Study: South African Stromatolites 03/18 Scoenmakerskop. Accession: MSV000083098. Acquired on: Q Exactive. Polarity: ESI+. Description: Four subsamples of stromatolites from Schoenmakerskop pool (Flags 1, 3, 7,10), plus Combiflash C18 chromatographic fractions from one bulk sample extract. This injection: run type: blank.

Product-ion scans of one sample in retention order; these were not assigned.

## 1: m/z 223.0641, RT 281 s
#Product m/z,norm. int.
83.0321,85
90.9771,85
112.9671,100
149.0237,192
207.0328,113
223.0639,1000

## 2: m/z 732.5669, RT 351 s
#Product m/z,norm. int.
86.0966,87
113.0598,35
121.1025,31
125.0002,39
184.0736,1000
185.0756,32
391.2813,40
446.3843,117
577.5157,64
591.5302,130
645.5076,562
658.5421,119
732.5778,352

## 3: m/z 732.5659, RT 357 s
#Product m/z,norm. int.
83.0856,41
86.0966,98
124.9997,36
184.0735,1000
389.2648,32
446.3864,58
577.5202,55
591.5377,127
645.5074,532
656.2978,30
658.5374,126
732.5754,348

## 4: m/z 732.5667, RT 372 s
#Product m/z,norm. int.
81.0701,49
83.0857,37
86.0966,72
113.0602,35
125.0000,44
184.0735,1000
391.2852,40
446.3820,95
577.5206,45
591.5336,77
645.5081,594
658.5405,134
732.5762,376

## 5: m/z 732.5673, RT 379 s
#Product m/z,norm. int.
86.0967,114
95.0855,36
113.0598,57
124.9999,33
184.0735,1000
389.2666,35
446.3832,140
577.5204,49
591.5372,95
645.5062,735
658.5365,138
732.5769,434

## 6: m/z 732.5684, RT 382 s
#Product m/z,norm. int.
86.0965,81
95.0855,33
113.0598,43
125.0004,50
184.0736,1000
391.2818,37
446.3839,81
577.5196,56
591.5328,101
645.5068,726
658.5413,139
732.5759,449

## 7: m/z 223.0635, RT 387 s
#Product m/z,norm. int.
91.0574,84
91.9032,75
140.9609,52
149.0230,56
158.9725,72
207.0326,106
209.0119,89
223.0642,1000

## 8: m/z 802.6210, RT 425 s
#Product m/z,norm. int.
82.9504,51
91.9073,74
140.0683,696
153.9346,50
184.0737,172
308.0681,73
417.2978,218
476.7693,67
681.5435,1000
715.5538,277
740.6156,131
786.3036,65
802.6223,590

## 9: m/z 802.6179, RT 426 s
#Product m/z,norm. int.
91.9064,73
107.9135,61
140.0682,749
184.0736,207
314.6793,82
322.3544,61
417.2980,193
633.5717,59
638.0161,69
681.5450,1000
715.5481,319
740.6156,130
802.6256,547

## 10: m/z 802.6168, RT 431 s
#Product m/z,norm. int.
79.9058,42
91.9060,83
98.8641,43
140.0684,750
184.0732,130
282.2484,46
417.2989,276
644.4091,56
681.5424,1000
715.5626,212
726.0737,58
740.6212,112
802.6202,565

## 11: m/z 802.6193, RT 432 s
#Product m/z,norm. int.
86.0967,49
91.9064,77
140.0681,548
154.0406,47
184.0732,176
377.3054,99
401.1891,46
417.2987,318
595.0364,49
681.5430,1000
685.5388,90
715.5577,295
740.6097,99
802.6191,543

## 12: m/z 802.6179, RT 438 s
#Product m/z,norm. int.
140.0681,691
184.0740,118
222.8676,34
282.2656,46
377.3049,47
417.3007,188
417.3481,49
681.5426,1000
715.5511,239
728.6182,54
734.5907,48
740.6097,74
802.6209,650

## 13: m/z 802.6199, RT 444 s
#Product m/z,norm. int.
91.9048,55
122.0578,38
140.0683,683
184.0737,100
337.2744,38
377.3036,39
399.2864,65
417.2984,310
681.5430,1000
685.5428,109
715.5541,250
740.6165,119
764.9395,43
802.6195,583

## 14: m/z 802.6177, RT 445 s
#Product m/z,norm. int.
86.0966,40
122.0576,46
140.0684,708
184.0736,136
417.2968,207
424.9465,38
619.7084,36
627.4588,36
681.5436,1000
685.5378,88
715.5559,233
734.4719,64
740.6153,106
802.6198,616

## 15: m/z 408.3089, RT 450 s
#Product m/z,norm. int.
81.0188,749
94.0265,365
108.0423,88
136.0738,93
150.0895,156
164.1046,109
178.1202,183
192.1357,98
206.1522,128
221.1755,339
236.1625,93
248.1628,71
250.1781,1000
266.1724,274

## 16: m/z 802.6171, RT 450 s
#Product m/z,norm. int.
114.0890,35
140.0683,708
184.0741,126
377.3036,70
389.7866,36
412.8481,35
417.2979,256
428.7143,35
647.5458,49
681.5431,1000
685.5374,88
715.5557,340
740.6139,115
802.6174,740

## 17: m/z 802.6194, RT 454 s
#Product m/z,norm. int.
140.0683,620
146.9810,30
184.0739,96
377.3050,62
417.2981,235
619.4733,38
681.5428,1000
685.5387,92
699.5526,37
715.5534,278
734.4703,43
734.5995,37
740.6146,91
802.6196,552

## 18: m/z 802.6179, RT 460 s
#Product m/z,norm. int.
91.9040,43
122.0580,30
140.0683,668
184.0738,110
377.3047,39
417.2978,306
653.5491,35
681.5432,1000
685.5438,77
699.5517,35
715.5554,232
740.6188,84
802.6193,610

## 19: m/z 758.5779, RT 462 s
#Product m/z,norm. int.
86.0966,109
125.0000,47
184.0735,1000
671.5225,203
684.5573,36
758.5884,118

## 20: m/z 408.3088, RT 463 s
#Product m/z,norm. int.
81.0187,1000
94.0265,422
108.0422,96
136.0735,82
150.0893,198
164.1047,157
178.1204,144
192.1364,113
206.1519,147
220.1668,73
221.1751,303
236.1623,93
250.1778,961
266.1726,116

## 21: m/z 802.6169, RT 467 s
#Product m/z,norm. int.
86.0968,36
140.0682,664
146.9818,36
184.0738,68
377.3046,74
399.2895,37
417.2991,265
619.4673,40
681.5433,1000
685.5375,74
699.5574,35
715.5524,270
740.6169,113
802.6189,615

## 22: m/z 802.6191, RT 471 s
#Product m/z,norm. int.
91.9038,36
140.0683,698
184.0734,64
377.3058,73
417.2986,250
681.5432,1000
685.5394,60
715.5570,257
740.6199,97
802.6198,530

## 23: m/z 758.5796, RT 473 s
#Product m/z,norm. int.
86.0966,102
124.9999,50
184.0735,1000
671.5222,244
684.5546,51
758.5888,147

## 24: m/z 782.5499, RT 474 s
#Product m/z,norm. int.
86.0966,108
118.0862,31
124.9998,47
184.0734,1000
252.1446,93

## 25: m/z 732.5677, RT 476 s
#Product m/z,norm. int.
86.0966,101
113.0598,43
124.9999,55
184.0735,1000
389.2657,32
391.2823,36
446.3839,38
591.5328,40
645.5068,632
658.5383,135
732.5754,375

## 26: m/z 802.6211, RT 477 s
#Product m/z,norm. int.
91.9026,31
140.0683,708
146.9816,51
184.0743,88
377.3057,67
399.2834,34
417.2981,318
619.4716,50
681.5432,1000
685.5396,72
715.5490,283
740.6109,149
802.6202,593

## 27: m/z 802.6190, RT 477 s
#Product m/z,norm. int.
86.0965,42
140.0683,686
146.9825,42
184.0736,60
377.3058,61
399.2893,39
417.2984,262
619.4728,54
681.5436,1000
685.5372,60
699.5551,36
715.5546,289
740.6130,142
802.6210,576

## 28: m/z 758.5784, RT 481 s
#Product m/z,norm. int.
86.0966,95
125.0000,55
184.0735,1000
671.5226,246
684.5542,60
758.5888,164

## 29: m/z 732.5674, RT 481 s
#Product m/z,norm. int.
86.0965,94
113.0597,37
124.9999,49
184.0734,1000
391.2823,40
591.5353,36
645.5070,567
658.5386,115
732.5751,351

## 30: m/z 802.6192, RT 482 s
#Product m/z,norm. int.
86.0965,34
140.0682,645
146.9820,56
184.0740,61
377.3056,64
399.2902,33
417.2979,258
619.4743,38
681.5430,1000
685.5420,55
715.5564,233
740.6180,100
802.6194,474

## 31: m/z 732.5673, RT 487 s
#Product m/z,norm. int.
86.0966,105
113.0598,37
125.0000,45
184.0735,1000
391.2823,35
645.5068,517
658.5380,110
732.5746,314

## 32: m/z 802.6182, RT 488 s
#Product m/z,norm. int.
140.0683,716
146.9817,33
184.0734,67
377.3037,79
399.2872,33
417.2979,227
619.4710,31
681.5432,1000
685.5328,87
699.5511,48
715.5547,305
740.6132,102
802.6174,643

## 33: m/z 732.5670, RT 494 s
#Product m/z,norm. int.
86.0966,101
113.0598,38
124.9999,45
184.0736,1000
391.2820,32
645.5073,532
658.5391,114
732.5750,318

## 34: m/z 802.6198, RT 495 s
#Product m/z,norm. int.
122.0578,34
140.0683,646
184.0738,47
377.3084,52
399.2875,36
417.2980,255
681.5440,1000
685.5339,81
715.5558,241
740.6169,131
802.6204,565

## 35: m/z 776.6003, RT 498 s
#Product m/z,norm. int.
91.9056,48
95.0858,91
140.0684,664
184.0726,70
391.2817,119
417.2972,109
420.3484,49
604.5394,76
655.5274,1000
659.5192,90
689.5398,271
708.4586,69
714.6092,153
776.5948,493

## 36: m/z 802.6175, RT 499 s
#Product m/z,norm. int.
140.0684,626
184.0738,63
377.3032,69
399.2874,37
417.2987,291
681.5435,1000
685.5358,68
699.5560,43
715.5549,253
740.6199,116
802.6189,643

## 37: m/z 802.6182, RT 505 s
#Product m/z,norm. int.
140.0684,702
184.0738,81
377.3072,44
399.2870,32
417.2980,231
681.5437,1000
685.5416,58
699.5547,37
715.5533,255
740.6178,125
802.6188,594

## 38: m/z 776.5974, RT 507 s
#Product m/z,norm. int.
81.0703,39
83.0857,41
140.0683,605
184.0738,83
351.2907,40
391.2814,83
417.2993,117
604.5392,83
655.5274,1000
659.5228,77
689.5345,287
708.4515,37
714.5972,123
776.5931,549

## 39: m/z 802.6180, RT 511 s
#Product m/z,norm. int.
140.0683,707
184.0734,57
377.3061,75
417.2987,251
681.5438,1000
685.5369,68
699.5539,32
715.5557,240
740.6139,107
802.6191,546

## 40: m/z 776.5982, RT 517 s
#Product m/z,norm. int.
81.0702,52
83.0858,47
140.0684,703
184.0736,75
351.2902,55
391.2823,102
417.2991,107
604.5396,106
655.5278,1000
659.5239,90
689.5399,288
708.4587,58
714.6009,165
776.5944,552

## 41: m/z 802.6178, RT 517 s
#Product m/z,norm. int.
140.0684,765
184.0736,79
377.3062,50
399.2888,31
417.2984,239
681.5434,1000
685.5384,78
699.5562,37
715.5513,229
740.6180,129
802.6183,540

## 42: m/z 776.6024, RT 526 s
#Product m/z,norm. int.
79.0545,34
95.0858,40
116.0709,40
140.0684,590
184.0738,74
351.2888,46
391.2809,97
417.2979,109
604.5386,68
655.5278,1000
659.5242,46
689.5436,271
714.6047,116
776.5956,636

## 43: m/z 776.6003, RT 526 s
#Product m/z,norm. int.
81.0702,36
95.0857,38
140.0684,697
184.0736,86
351.2906,40
391.2805,117
417.2987,108
604.5414,90
655.5288,1000
659.5215,63
673.5372,34
689.5363,266
714.6038,118
776.5965,613

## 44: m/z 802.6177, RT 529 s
#Product m/z,norm. int.
140.0683,738
184.0738,44
377.3060,47
417.2981,246
681.5433,1000
685.5387,67
699.5521,42
715.5538,268
740.6172,109
802.6182,617

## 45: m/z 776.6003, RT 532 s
#Product m/z,norm. int.
97.1012,38
140.0683,647
184.0735,38
351.2895,40
391.2826,113
417.2976,160
421.3508,47
604.5381,88
655.5266,1000
659.5224,68
673.5364,43
689.5392,284
714.6012,168
776.5961,593

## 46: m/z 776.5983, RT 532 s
#Product m/z,norm. int.
95.0856,43
140.0684,613
184.0729,42
351.2903,43
391.2819,67
417.2973,132
421.3501,34
604.5356,51
655.5271,1000
659.5198,67
673.5416,38
689.5408,218
714.6002,124
776.5955,475

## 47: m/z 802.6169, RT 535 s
#Product m/z,norm. int.
122.0573,33
140.0683,658
184.0737,36
377.3058,61
399.2875,31
417.2982,259
681.5432,1000
685.5398,61
699.5540,35
715.5535,229
740.6153,120
802.6185,525

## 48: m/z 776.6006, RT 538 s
#Product m/z,norm. int.
81.0700,46
140.0683,692
184.0738,70
236.1487,53
391.2820,74
417.2974,111
421.3504,49
604.5345,93
655.5276,1000
659.5196,59
673.5378,42
689.5396,260
714.5950,121
776.5944,501

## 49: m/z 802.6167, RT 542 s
#Product m/z,norm. int.
140.0683,680
377.3058,57
399.2881,34
417.2977,258
681.5428,1000
685.5408,76
699.5546,40
715.5557,228
740.6171,129
802.6182,562

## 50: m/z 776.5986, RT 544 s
#Product m/z,norm. int.
140.0682,690
184.0734,53
391.2836,91
417.2982,159
604.5373,83
655.5271,1000
659.5218,61
673.5367,38
689.5397,270
714.6006,160
776.5942,583

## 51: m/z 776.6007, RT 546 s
#Product m/z,norm. int.
140.0683,708
351.2893,51
391.2816,100
417.2962,162
420.3444,36
421.3509,51
604.5358,65
655.5275,1000
659.5184,57
673.5346,39
689.5425,279
702.5961,47
714.6045,140
776.5898,505

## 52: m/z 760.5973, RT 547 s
#Product m/z,norm. int.
86.0966,101
124.9999,53
184.0735,1000
673.5374,383
686.5688,85
760.6046,272

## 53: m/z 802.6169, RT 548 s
#Product m/z,norm. int.
140.0683,643
184.0738,40
377.3063,61
417.2978,271
681.5431,1000
685.5410,86
699.5505,46
715.5539,222
740.6166,118
802.6177,574

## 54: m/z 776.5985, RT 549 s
#Product m/z,norm. int.
95.0858,53
116.0705,36
140.0683,687
184.0729,44
351.2899,32
391.2830,95
417.2975,133
421.3488,39
604.5379,66
655.5276,1000
659.5213,67
689.5448,274
714.5984,118
776.5920,580

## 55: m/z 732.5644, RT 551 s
#Product m/z,norm. int.
86.0966,100
113.0597,31
124.9998,55
184.0734,1000
577.5191,43
591.5341,43
645.5067,383
658.5374,95
732.5746,247

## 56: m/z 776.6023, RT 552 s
#Product m/z,norm. int.
81.0703,41
140.0683,593
184.0732,41
351.2924,43
385.2749,38
391.2825,105
417.2962,117
604.5391,71
655.5275,1000
659.5232,64
673.5378,48
689.5406,242
714.6027,115
776.5940,494

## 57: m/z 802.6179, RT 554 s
#Product m/z,norm. int.
140.0682,761
184.0736,35
377.3046,71
417.2977,283
681.5427,1000
685.5381,80
699.5521,43
715.5534,272
740.6179,138
802.6192,649

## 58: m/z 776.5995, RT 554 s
#Product m/z,norm. int.
81.0702,48
95.0856,45
140.0683,634
184.0737,75
391.2816,101
417.2982,107
421.3490,45
604.5393,70
655.5273,1000
659.5182,94
673.5370,49
689.5429,309
714.5986,161
776.5963,572

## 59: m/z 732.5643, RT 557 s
#Product m/z,norm. int.
86.0965,95
124.9998,47
184.0734,1000
577.5201,60
591.5348,62
645.5065,363
658.5378,79
732.5739,245

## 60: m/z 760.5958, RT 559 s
#Product m/z,norm. int.
86.0966,105
125.0000,49
184.0735,1000
673.5376,278
686.5697,59
760.6036,193

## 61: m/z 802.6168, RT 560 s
#Product m/z,norm. int.
114.0886,31
140.0683,655
377.3052,57
417.2979,243
681.5428,1000
685.5359,61
699.5551,36
715.5558,223
740.6158,106
802.6193,554

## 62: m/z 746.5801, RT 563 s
#Product m/z,norm. int.
86.0966,103
113.0598,35
125.0001,45
184.0735,1000
460.4002,398
577.5193,72
605.5433,49
659.5226,449
672.5552,83

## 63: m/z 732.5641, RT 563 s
#Product m/z,norm. int.
86.0966,90
124.9999,48
184.0735,1000
577.5178,56
591.5343,76
645.5068,348
658.5373,80
732.5743,214

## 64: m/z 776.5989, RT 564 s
#Product m/z,norm. int.
95.0857,58
140.0682,599
184.0733,73
236.1497,40
377.3042,52
385.2729,79
391.2794,96
417.2978,150
604.5381,48
655.5272,1000
659.5212,66
689.5399,330
714.6049,135
776.5957,611

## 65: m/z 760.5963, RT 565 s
#Product m/z,norm. int.
86.0966,101
124.9998,50
184.0735,1000
673.5375,246
686.5700,57
760.6046,173

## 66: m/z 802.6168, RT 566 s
#Product m/z,norm. int.
140.0683,666
184.0736,45
377.3057,59
417.2973,264
681.5430,1000
685.5387,92
699.5558,35
715.5565,263
740.6166,115
802.6191,640

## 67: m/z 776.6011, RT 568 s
#Product m/z,norm. int.
95.0855,42
140.0683,607
184.0739,61
236.1492,53
385.2714,96
391.2803,100
392.2925,42
417.2963,144
604.5385,82
655.5277,1000
673.5394,56
689.5464,294
714.5983,128
776.5938,604

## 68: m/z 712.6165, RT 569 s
#Product m/z,norm. int.
85.1012,31
120.9662,115
144.1021,109
162.1128,39
164.0085,132
236.1495,650
237.1533,43
456.3687,161
460.4087,96
474.3775,337
488.3875,53
571.4656,50
669.4452,43
712.6079,1000

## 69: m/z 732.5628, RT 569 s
#Product m/z,norm. int.
86.0966,94
95.0855,35
125.0000,41
184.0736,1000
577.5201,71
591.5336,86
645.5070,352
658.5394,74

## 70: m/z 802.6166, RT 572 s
#Product m/z,norm. int.
140.0683,700
184.0737,48
377.3056,50
417.2981,263
681.5433,1000
685.5406,89
699.5518,37
715.5577,258
740.6163,111
802.6190,518

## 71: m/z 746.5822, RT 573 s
#Product m/z,norm. int.
81.0701,31
86.0966,106
95.0856,32
113.0598,36
125.0000,51
170.0582,34
184.0735,1000
460.4001,436
577.5206,88
605.5439,39
659.5223,502
672.5533,106

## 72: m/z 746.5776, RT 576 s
#Product m/z,norm. int.
86.0966,111
95.0857,32
124.9998,46
170.0578,36
184.0735,1000
460.3999,446
577.5190,94
605.5419,44
659.5222,432
672.5547,92

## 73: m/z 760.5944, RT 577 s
#Product m/z,norm. int.
86.0966,94
125.0000,51
184.0735,1000
673.5380,280
686.5691,63
760.6046,189

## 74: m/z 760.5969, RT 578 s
#Product m/z,norm. int.
86.0966,109
124.9999,51
184.0735,1000
673.5380,293
686.5696,62
760.6044,211

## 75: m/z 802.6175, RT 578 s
#Product m/z,norm. int.
140.0683,686
184.0736,36
377.3053,55
417.2980,292
681.5430,1000
685.5414,67
699.5569,34
715.5595,274
740.6163,119
802.6205,603

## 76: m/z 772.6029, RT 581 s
#Product m/z,norm. int.
86.0966,100
124.9998,33
170.0581,31
184.0735,1000
195.0030,199
603.5345,82
685.5370,178
698.5695,32

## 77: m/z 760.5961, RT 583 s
#Product m/z,norm. int.
86.0966,95
124.9999,43
184.0735,1000
673.5379,324
686.5685,76
760.6042,193

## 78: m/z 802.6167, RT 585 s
#Product m/z,norm. int.
140.0682,754
184.0737,31
377.3055,65
399.2882,38
417.2981,245
436.3793,30
681.5432,1000
685.5408,78
699.5498,31
715.5607,314
728.6170,40
740.6194,122
802.6199,664

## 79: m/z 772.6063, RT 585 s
#Product m/z,norm. int.
86.0966,111
124.9999,42
170.0578,35
184.0735,1000
195.0030,215
603.5361,89
685.5375,203
698.5701,31
772.6115,131

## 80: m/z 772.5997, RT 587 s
#Product m/z,norm. int.
81.0702,32
86.0967,108
124.9997,43
170.0579,34
184.0735,1000
195.0030,191
603.5367,95
685.5374,174
698.5684,45

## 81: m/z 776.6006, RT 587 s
#Product m/z,norm. int.
95.0856,64
140.0682,655
184.0739,42
385.2744,100
391.2819,121
417.2967,135
627.5318,40
655.5273,1000
656.4230,38
659.5200,83
689.5513,349
702.5928,47
714.6039,125
776.6021,623

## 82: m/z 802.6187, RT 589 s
#Product m/z,norm. int.
140.0683,646
377.3057,70
417.2983,270
681.5434,1000
685.5387,93
699.5511,33
715.5637,302
728.6140,40
740.6159,109
802.6203,573

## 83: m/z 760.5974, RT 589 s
#Product m/z,norm. int.
86.0966,94
124.9999,54
184.0735,1000
673.5380,375
686.5696,79
760.6044,247

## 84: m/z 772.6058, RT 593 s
#Product m/z,norm. int.
86.0966,91
95.0856,34
124.9998,43
184.0735,1000
195.0031,166
603.5357,95
685.5388,215
698.5680,47
772.6119,158

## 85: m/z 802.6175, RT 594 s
#Product m/z,norm. int.
140.0683,624
377.3065,45
399.2869,33
417.2980,205
681.5432,1000
685.5437,64
699.5517,35
715.5648,287
740.6183,91
758.6245,30
802.6200,559

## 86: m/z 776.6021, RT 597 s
#Product m/z,norm. int.
91.9041,50
140.0683,629
181.9958,64
184.0738,56
385.2765,55
391.2827,107
417.2987,145
655.5278,1000
655.6381,63
659.5220,68
689.5548,363
702.5983,55
714.6031,175
776.5999,619

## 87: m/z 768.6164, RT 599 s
#Product m/z,norm. int.
86.0967,47
95.0858,53
146.9820,100
184.0735,239
236.1498,171
237.1535,73
252.1447,119
406.3675,47
502.4075,46
579.5261,71
585.4898,66
627.5314,69
681.5434,1000
694.5753,315

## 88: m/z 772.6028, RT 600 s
#Product m/z,norm. int.
81.0699,31
86.0966,112
124.9999,65
170.0580,38
184.0735,1000
195.0031,245
603.5366,93
685.5374,341
698.5671,76
772.6124,239

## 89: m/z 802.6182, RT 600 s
#Product m/z,norm. int.
140.0683,706
377.3048,61
417.2975,267
681.5430,1000
685.5292,71
715.5679,309
740.6163,128
758.6303,34
802.6205,716

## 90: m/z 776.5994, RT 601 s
#Product m/z,norm. int.
91.9028,43
140.0682,530
181.9961,67
184.0732,38
385.2766,43
391.2825,99
417.2968,111
655.4215,57
655.5284,1000
655.6368,49
659.5215,56
689.5571,336
714.6009,97
776.6060,563

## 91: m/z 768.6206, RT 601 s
#Product m/z,norm. int.
86.0967,49
95.0859,46
118.0867,50
146.9817,116
184.0733,198
236.1495,171
237.1528,89
238.1539,36
252.1443,152
579.5282,56
585.4886,52
627.5361,44
681.5427,1000
694.5753,349
